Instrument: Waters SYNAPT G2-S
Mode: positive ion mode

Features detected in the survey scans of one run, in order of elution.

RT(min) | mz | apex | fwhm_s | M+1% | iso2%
14.15 | 551.642 | 3.5e2 | 31 | - | -
14.15 | 672.539 | 3.5e2 | 7 | - | -
14.15 | 327.206 | 3.2e2 | 8 | - | -
14.15 | 759.567 | 3.1e2 | 7 | - | -
14.15 | 817.561 | 3.0e2 | 13 | - | -
14.15 | 734.548 | 3.0e2 | 10 | - | -
14.16 | 846.664 | 5.8e2 | 6 | 71 | -
14.16 | 228.272 | 5.7e2 | 24 | - | -
14.16 | 719.541 | 5.4e2 | 6 | - | -
14.16 | 677.455 | 3.2e2 | 3 | - | -
14.16 | 785.296 | 2.9e2 | 6 | - | -
14.16 | 147.066 | 2.8e2 | 5 | - | -
14.16 | 295.093 | 2.6e2 | 7 | - | -
14.16 | 137.093 | 2.4e2 | 9 | - | -
14.20 | 722.565 | 5.6e2 | 15 | 76 | -
14.20 | 195.126 | 3.2e2 | 10 | - | -
14.20 | 179.095 | 3.2e2 | 9 | - | -
14.20 | 125.093 | 2.8e2 | 10 | - | -
14.20 | 196.160 | 2.7e2 | 6 | - | -
14.20 | 840.318 | 2.5e2 | 5 | - | -
14.21 | 453.792 | 4.6e2 | 11 | - | -
14.21 | 133.087 | 3.6e2 | 13 | - | -
14.21 | 183.115 | 3.2e2 | 24 | - | -
14.21 | 536.173 | 2.9e2 | 5 | - | -
14.21 | 607.373 | 2.8e2 | 5 | - | -
14.22 | 705.482 | 3.7e2 | 4 | - | -
14.22 | 948.764 | 3.3e2 | 6 | - | -
14.22 | 731.536 | 2.9e2 | 10 | - | -
14.22 | 731.594 | 2.9e2 | 14 | - | -
14.23 | 628.512 | 5.7e2 | 3 | 38 | -
14.23 | 903.754 | 4.1e2 | 3 | - | -
14.23 | 137.109 | 2.9e2 | 7 | - | -
14.23 | 620.528 | 2.7e2 | 6 | - | -
14.23 | 479.281 | 2.6e2 | 10 | - | -
14.23 | 227.105 | 2.4e2 | 4 | - | -
14.23 | 707.491 | 2.4e2 | 3 | - | -
14.23 | 387.141 | 2.3e2 | 5 | - | -
14.23 | 620.520 | 4.6e2 | 14 | - | -
14.23 | 313.279 | 4.3e2 | 12 | - | -
14.23 | 881.786 | 4.0e2 | 6 | - | -
14.23 | 217.107 | 3.6e2 | 6 | - | -
14.23 | 219.177 | 3.3e2 | 7 | - | -
14.23 | 396.217 | 3.2e2 | 33 | - | -
14.23 | 193.111 | 2.8e2 | 4 | - | -
14.23 | 509.467 | 2.8e2 | 11 | - | -
14.23 | 612.522 | 2.7e2 | 5 | - | -
14.23 | 769.319 | 2.5e2 | 3 | - | -
14.24 | 920.736 | 3.7e2 | 6 | - | -
14.24 | 219.141 | 3.3e2 | 8 | - | -
14.24 | 721.521 | 3.3e2 | 6 | - | -
14.24 | 627.232 | 2.6e2 | 6 | - | -
14.24 | 640.602 | 4.9e2 | 2 | - | -
14.24 | 570.432 | 3.9e2 | 4 | - | -
14.24 | 469.337 | 3.9e2 | 27 | - | -
14.24 | 703.564 | 3.4e2 | 4 | - | -
14.24 | 135.094 | 2.4e2 | 4 | - | -
14.25 | 357.073 | 2.8e2 | 4 | - | -
14.25 | 332.336 | 2.6e2 | 6 | - | -
14.25 | 419.324 | 2.5e2 | 10 | - | -
14.25 | 752.091 | 4.6e2 | 4 | - | -
14.25 | 565.321 | 4.5e2 | 8 | - | -
14.25 | 551.512 | 3.8e2 | 22 | - | -
14.25 | 717.525 | 3.8e2 | 16 | - | -
14.25 | 822.662 | 3.6e2 | 4 | - | -
14.25 | 585.485 | 3.1e2 | 3 | - | -
14.25 | 250.182 | 2.7e2 | 4 | - | -
14.25 | 219.137 | 2.5e2 | 5 | - | -
14.25 | 790.615 | 2.3e2 | 4 | - | -
14.26 | 823.329 | 5.6e2 | 15 | 47 | -
14.26 | 624.478 | 5.4e2 | 6 | 60 | -
14.26 | 235.171 | 4.5e2 | 16 | - | -
14.26 | 735.539 | 4.3e2 | 3 | - | -
14.26 | 146.999 | 3.4e2 | 24 | - | -
14.26 | 773.585 | 3.1e2 | 6 | - | -
14.26 | 568.487 | 3.0e2 | 4 | - | -
14.26 | 295.205 | 2.9e2 | 2 | - | -
14.26 | 664.472 | 2.5e2 | 8 | - | -
14.26 | 181.147 | 2.3e2 | 2 | - | -
14.27 | 581.358 | 3.4e2 | 3 | - | -
14.27 | 469.360 | 3.0e2 | 6 | - | -
14.27 | 174.079 | 2.8e2 | 5 | - | -
14.27 | 146.072 | 2.6e2 | 9 | - | -
14.27 | 85.076 | 2.5e2 | 4 | - | -
14.27 | 83.061 | 2.5e2 | 8 | - | -
14.28 | 733.549 | 5.8e2 | 16 | - | -
14.28 | 365.210 | 4.3e2 | 25 | - | -
14.28 | 565.380 | 3.6e2 | 7 | - | -
14.28 | 789.607 | 3.4e2 | 4 | - | -
14.28 | 721.542 | 3.2e2 | 5 | - | -
14.28 | 551.642 | 3.0e2 | 7 | - | -
14.28 | 399.257 | 2.8e2 | 20 | - | -
14.28 | 703.507 | 2.7e2 | 3 | - | -
14.29 | 458.282 | 4.8e2 | 15 | - | -
14.29 | 921.725 | 4.4e2 | 3 | - | -
14.29 | 762.583 | 3.7e2 | 18 | - | -
14.29 | 441.326 | 3.2e2 | 5 | - | -
14.29 | 577.215 | 3.0e2 | 3 | - | -
14.29 | 387.145 | 2.9e2 | 3 | - | -
14.29 | 765.504 | 2.5e2 | 4 | - | -
14.29 | 470.341 | 2.4e2 | 3 | - | -
